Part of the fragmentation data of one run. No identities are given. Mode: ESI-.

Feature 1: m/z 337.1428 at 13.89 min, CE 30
87.9700: 79
269.8894: 100
297.1539: 91
306.1137: 89

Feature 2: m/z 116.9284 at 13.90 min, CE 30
67.9170: 100
70.4981: 11
71.9410: 16
97.4412: 52

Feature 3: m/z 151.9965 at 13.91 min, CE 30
56.8260: 20
68.3247: 100
79.5734: 21
84.9907: 65
97.4375: 34
103.2864: 20

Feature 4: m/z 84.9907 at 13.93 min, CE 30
52.6256: 79
70.4595: 100
77.5670: 87

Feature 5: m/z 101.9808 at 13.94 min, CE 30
56.9574: 77
59.6529: 72
62.1879: 100

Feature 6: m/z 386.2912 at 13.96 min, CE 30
75.0589: 17
84.0451: 21
237.2184: 17
324.2442: 17
340.2874: 100
346.2755: 17

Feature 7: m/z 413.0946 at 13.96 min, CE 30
70.6232: 63
110.8346: 77
153.6061: 69
155.6664: 72
367.0898: 100

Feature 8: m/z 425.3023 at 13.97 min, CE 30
84.0090: 100
84.9809: 11
148.9719: 9
402.9258: 10

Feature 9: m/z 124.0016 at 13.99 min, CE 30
83.1053: 87
84.4343: 100
118.6665: 91

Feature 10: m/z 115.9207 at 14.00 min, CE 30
52.9236: 86
54.4993: 66
80.1871: 73
97.4396: 100
114.2955: 88

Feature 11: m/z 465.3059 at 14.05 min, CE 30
67.9930: 20
96.9600: 64
163.0611: 9
255.2328: 100
256.2374: 4
419.2999: 7
465.3042: 80

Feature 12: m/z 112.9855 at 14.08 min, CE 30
63.2844: 10
63.9925: 10
67.7879: 100
72.7744: 11
97.4378: 43

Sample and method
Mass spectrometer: Thermo Scientific Q Exactive Plus
MassIVE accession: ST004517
